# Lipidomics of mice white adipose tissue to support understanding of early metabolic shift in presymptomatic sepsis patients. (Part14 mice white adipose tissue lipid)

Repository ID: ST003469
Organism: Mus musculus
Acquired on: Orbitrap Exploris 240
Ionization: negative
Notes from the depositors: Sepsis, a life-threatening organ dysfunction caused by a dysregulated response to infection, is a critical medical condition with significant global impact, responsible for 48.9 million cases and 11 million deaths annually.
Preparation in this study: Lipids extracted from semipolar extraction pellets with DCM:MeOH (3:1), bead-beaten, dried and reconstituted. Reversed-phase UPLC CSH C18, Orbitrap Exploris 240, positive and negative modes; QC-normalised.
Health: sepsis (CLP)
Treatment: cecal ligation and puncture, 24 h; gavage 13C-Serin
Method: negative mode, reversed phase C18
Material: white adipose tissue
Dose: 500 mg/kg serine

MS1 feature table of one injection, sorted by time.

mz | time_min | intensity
299.043 | 4.14 | 4.0e5
546.174 | 4.14 | 3.4e5
731.179 | 4.14 | 3.1e5
520.226 | 4.14 | 1.8e5
1083.349 | 4.14 | 1.6e5
611.133 | 4.14 | 1.6e5
669.118 | 4.15 | 4.4e5
519.103 | 4.16 | 1.0e6
655.068 | 4.16 | 6.4e5
667.194 | 4.17 | 2.9e5
668.195 | 4.17 | 2.2e5
723.147 | 4.17 | 2.2e5
768.109 | 4.19 | 7.1e5
772.136 | 4.19 | 2.2e5
859.111 | 4.19 | 2.1e5
711.161 | 4.19 | 2.1e5
844.035 | 4.19 | 1.6e5
712.162 | 4.19 | 1.6e5
752.047 | 4.20 | 9.8e5
740.021 | 4.20 | 5.7e5
738.021 | 4.20 | 4.9e5
754.080 | 4.20 | 2.3e5
771.058 | 4.20 | 1.4e5
744.048 | 4.21 | 5.3e5
725.121 | 4.22 | 3.6e5
734.018 | 4.23 | 3.2e5
818.066 | 4.28 | 1.3e6
799.141 | 4.28 | 1.2e6
808.037 | 4.28 | 1.1e6
828.095 | 4.28 | 4.0e5
217.866 | 4.31 | 2.3e5
215.868 | 4.32 | 3.6e5
219.845 | 4.33 | 5.9e5
834.006 | 4.33 | 4.4e5
844.036 | 4.33 | 2.7e5
815.082 | 4.33 | 2.5e5
798.128 | 4.36 | 4.0e5
941.088 | 4.36 | 2.2e5
255.822 | 4.36 | 1.5e5
790.144 | 4.37 | 3.4e5
